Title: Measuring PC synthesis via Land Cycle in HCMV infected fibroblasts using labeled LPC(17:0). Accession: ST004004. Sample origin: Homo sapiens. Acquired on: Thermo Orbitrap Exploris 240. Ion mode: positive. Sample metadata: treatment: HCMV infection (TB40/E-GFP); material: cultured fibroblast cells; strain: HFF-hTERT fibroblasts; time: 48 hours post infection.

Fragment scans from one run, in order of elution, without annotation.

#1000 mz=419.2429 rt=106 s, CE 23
DOMINANT (>20%): [54.9422 83.0084 83.8787 143.1822 161.0285 226.0614]

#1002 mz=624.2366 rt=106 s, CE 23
DOMINANT (>20%): [92.0849 202.0657 203.0710 273.9721 295.1025 353.8357 364.1992 369.1230 381.2909 530.0412 561.9979 583.9387]

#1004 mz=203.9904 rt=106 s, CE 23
DOMINANT (>20%): [203.9907]
INTERMEDIATE (5-20%): [88.9782 101.1286 186.8502]

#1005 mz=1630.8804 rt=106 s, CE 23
DOMINANT (>20%): [191.5257 294.1420 597.2227 626.5937]

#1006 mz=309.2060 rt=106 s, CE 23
DOMINANT (>20%): [52.4618 63.0265 63.1459 72.4430 77.8285 78.6699 79.2666 79.6801 137.4929 299.9828]

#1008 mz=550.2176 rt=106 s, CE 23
DOMINANT (>20%): [59.9775 72.9834 74.9831 85.9612 139.0938 151.1287 204.8064 241.0615 268.9541 381.8700 433.9160 439.8017 536.0280]

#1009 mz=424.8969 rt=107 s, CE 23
DOMINANT (>20%): [87.0817 255.9710 393.2113 403.7320]

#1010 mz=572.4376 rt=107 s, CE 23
DOMINANT (>20%): [89.0597 124.1056 307.3540 325.3467 325.8306]

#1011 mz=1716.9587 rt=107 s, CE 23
DOMINANT (>20%): [157.8139 183.2741 224.2109 227.0471 283.1424 284.8772 443.2456 444.7764 988.8179 1000.5648 1399.2788 1493.8401 1602.8811]

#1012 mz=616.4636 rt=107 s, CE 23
DOMINANT (>20%): [128.0477 168.1347 183.1564 202.0889 286.3091 366.8549 424.1674]

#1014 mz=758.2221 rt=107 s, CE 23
DOMINANT (>20%): [281.0521 299.0616 355.0698 359.0281 415.0363 429.0877 503.1072]
INTERMEDIATE (5-20%): [149.0449 167.0560 202.0889 221.0839 225.0432 239.0949 295.1039 341.0184 758.2198]
MINOR (<5%): [727.8279 734.7366]

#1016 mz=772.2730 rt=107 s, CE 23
DOMINANT (>20%): [103.8560 125.9753 242.9883 317.2537 576.2762 678.7319]

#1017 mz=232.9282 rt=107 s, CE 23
DOMINANT (>20%): [141.8725]

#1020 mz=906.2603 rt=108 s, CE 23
DOMINANT (>20%): [103.0269 107.9668 238.9928 259.9020 324.2400 359.0292 876.8639]

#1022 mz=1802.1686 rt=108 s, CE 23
DOMINANT (>20%): [177.0194 204.2507 227.8280 277.1738 476.9596 480.6436 486.9876 547.5343 583.6988 869.3291 1046.3290]

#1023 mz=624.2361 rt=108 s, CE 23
DOMINANT (>20%): [66.9272 71.0791 88.9782 91.8694 106.1401 132.8265 161.1476 182.2334 542.8392 617.2620]

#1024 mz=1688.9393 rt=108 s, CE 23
DOMINANT (>20%): [182.6899 202.0888 230.1573 232.6326 723.7192 1520.4774]

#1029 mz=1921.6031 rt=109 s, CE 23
DOMINANT (>20%): [200.2106 202.0888 204.9748 218.5477 221.9840 250.8057 302.7314 304.5052 392.5086 417.0225 418.5804 603.2618 726.7288 1764.8945]

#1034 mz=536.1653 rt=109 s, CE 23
DOMINANT (>20%): [125.1374 152.1487 174.0674 281.0497 299.0614 415.0374 479.7849 486.8196 503.1078]

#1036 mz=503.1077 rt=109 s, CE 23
DOMINANT (>20%): [54.0623 85.9953 86.9717 124.8324 248.7818 281.0514 296.1480 299.0618 352.0955 359.0304 415.0364]

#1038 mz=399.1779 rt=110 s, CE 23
DOMINANT (>20%): [399.1779]
MINOR (<5%): [149.1824 244.2531 308.6889]

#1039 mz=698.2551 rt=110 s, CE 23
DOMINANT (>20%): [77.0551 176.0883 196.1402 210.1879 221.0845 239.0950 295.1033 299.0626 300.0080 302.0515 305.8019 327.9655 369.1221 422.3082 475.1123 510.2427 677.2171]

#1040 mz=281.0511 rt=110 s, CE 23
DOMINANT (>20%): [58.9560 98.0682 188.0685 281.0506]

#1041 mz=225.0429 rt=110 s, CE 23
DOMINANT (>20%): [93.9770 104.8519 113.1331 121.0824 142.0230 162.1977 207.0473 214.8392 225.0431]

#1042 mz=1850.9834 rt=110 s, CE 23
DOMINANT (>20%): [315.2038 406.9388 541.9321 760.3686]

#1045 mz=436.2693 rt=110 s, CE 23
DOMINANT (>20%): [59.9925 88.9783 101.7312 129.8044 158.5593 218.8549]

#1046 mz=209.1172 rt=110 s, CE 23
DOMINANT (>20%): [135.0803 209.1171]

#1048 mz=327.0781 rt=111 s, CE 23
DOMINANT (>20%): [65.0394 72.0455 78.0367 90.0366 108.9146 124.9674 125.0813 250.2826 327.0783]

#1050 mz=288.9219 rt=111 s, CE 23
DOMINANT (>20%): [90.9768 139.0800 189.2132 207.1938 220.9348 277.0714]

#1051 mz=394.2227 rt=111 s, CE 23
DOMINANT (>20%): [88.9781 136.0329 186.8423 193.1348 236.9525]

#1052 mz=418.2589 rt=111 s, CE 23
DOMINANT (>20%): [57.0251 77.0123 100.9590 314.0484 390.7549]

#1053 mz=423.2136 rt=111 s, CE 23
DOMINANT (>20%): [423.2145]
INTERMEDIATE (5-20%): [70.0268 85.8662 89.0600 95.1296]

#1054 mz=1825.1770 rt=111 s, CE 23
DOMINANT (>20%): [186.0264 202.0886 209.5923 217.5414 253.9693 293.8870 436.4045 688.4868 832.3629 1172.4364 1217.3774 1219.2827 1638.0502]

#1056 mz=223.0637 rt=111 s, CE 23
DOMINANT (>20%): [223.0637]
INTERMEDIATE (5-20%): [90.8745]

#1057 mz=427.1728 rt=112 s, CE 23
DOMINANT (>20%): [71.9211 427.1729]
INTERMEDIATE (5-20%): [91.0973 104.9357 199.7822 307.9477 367.1415]

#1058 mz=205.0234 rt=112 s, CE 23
DOMINANT (>20%): [205.0233]
INTERMEDIATE (5-20%): [88.9781 101.0028 155.9496]

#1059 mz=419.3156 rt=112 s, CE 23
DOMINANT (>20%): [71.0859 112.9642 113.9062 287.9503]

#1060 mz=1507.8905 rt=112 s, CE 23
DOMINANT (>20%): [165.2332 230.1892 250.3201 428.3693 441.2350 738.7654 777.0092 866.6296 1111.8267 1169.5957 1175.1521]

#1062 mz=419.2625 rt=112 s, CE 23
DOMINANT (>20%): [58.9406 81.9783 87.9014 88.0374 102.0164 110.9090 112.1262 123.8361 126.1328 131.1164 151.8941 270.9110 312.2627]

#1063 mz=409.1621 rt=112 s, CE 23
DOMINANT (>20%): [113.0546 126.0353 190.0618 277.0316 282.9241 409.1623]
INTERMEDIATE (5-20%): [296.2124]

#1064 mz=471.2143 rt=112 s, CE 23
DOMINANT (>20%): [123.0794 471.2147]
INTERMEDIATE (5-20%): [58.9360 102.8551 111.9829 198.1096 433.9094]

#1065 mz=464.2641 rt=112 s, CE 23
DOMINANT (>20%): [52.9406 61.0639 66.0627 69.8824 228.9429]

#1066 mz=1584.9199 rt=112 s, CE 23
DOMINANT (>20%): [174.6061 175.0290 176.2927 192.9991 199.1655 245.2020 357.8647 391.0233 419.1222 527.4211 671.8745 846.1683 881.9733 1135.3081]

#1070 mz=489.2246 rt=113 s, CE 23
DOMINANT (>20%): [489.2254]
INTERMEDIATE (5-20%): [141.1140 365.2841 418.9957 451.4169]

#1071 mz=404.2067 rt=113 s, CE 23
DOMINANT (>20%): [50.9553 72.0737 171.8732 192.8927 345.3064 346.0419]

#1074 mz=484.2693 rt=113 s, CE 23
DOMINANT (>20%): [62.0196 65.9876 80.9359 83.9356 121.9832 235.9722 243.8824 484.2758]

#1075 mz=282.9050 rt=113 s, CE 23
DOMINANT (>20%): [69.0479 118.0129 128.9770 177.1029 192.0960 210.8395]

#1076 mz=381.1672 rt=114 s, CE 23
DOMINANT (>20%): [381.1672]
INTERMEDIATE (5-20%): [51.6372 59.4018 88.9783 90.4534 95.4165 107.6433 122.7529 133.6150 202.0656 259.6157]

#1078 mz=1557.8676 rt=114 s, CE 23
DOMINANT (>20%): [166.5580 248.4734 563.7363 989.7459 1121.5121 1204.3976]

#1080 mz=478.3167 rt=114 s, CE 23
DOMINANT (>20%): [52.9272 63.9894 98.0842 178.8097 196.8055 197.8682 246.1852 253.7675 373.8249 443.4581]

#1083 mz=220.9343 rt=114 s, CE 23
DOMINANT (>20%): [90.9768 165.0545 182.9563 199.1344 202.0658]
INTERMEDIATE (5-20%): [90.0276 94.9537 118.1240 189.0763]

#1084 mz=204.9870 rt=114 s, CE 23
DOMINANT (>20%): [88.9783 204.9868]
INTERMEDIATE (5-20%): [51.9072 57.0621]

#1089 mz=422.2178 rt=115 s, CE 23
DOMINANT (>20%): [56.3186 68.9285 71.9905 111.7822 114.2653 235.7191 255.2796]

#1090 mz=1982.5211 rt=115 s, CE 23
DOMINANT (>20%): [160.5974 168.5385 170.4339 259.5941 537.5618 673.8548 1003.0862 1193.9851 1565.4426 1578.7029 1613.8687 1764.1776]

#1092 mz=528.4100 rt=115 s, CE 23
DOMINANT (>20%): [89.1030 165.9274 230.1689 231.1080 279.8579 348.3348 479.7779]

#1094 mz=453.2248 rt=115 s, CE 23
DOMINANT (>20%): [50.4367 51.2643 53.5564 88.7053 105.6850 116.4638 341.2393 453.2240]

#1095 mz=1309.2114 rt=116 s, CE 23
DOMINANT (>20%): [202.0889 207.8313 239.8440 331.0078 337.9631 562.3505 597.4544 828.9179 969.1376 1000.4279 1015.9342]

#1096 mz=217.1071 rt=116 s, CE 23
DOMINANT (>20%): [155.0705 217.1070]
INTERMEDIATE (5-20%): [68.9523 105.0361]

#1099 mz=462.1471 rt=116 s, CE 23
DOMINANT (>20%): [73.9760 77.6677 81.6770 82.6783 91.5070 92.2817 93.6842 96.4634 105.7858 109.6551 218.2724 247.7157 307.7097 353.5999]

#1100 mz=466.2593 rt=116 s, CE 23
DOMINANT (>20%): [93.9462 117.0202 228.9385 312.8958 429.1731]
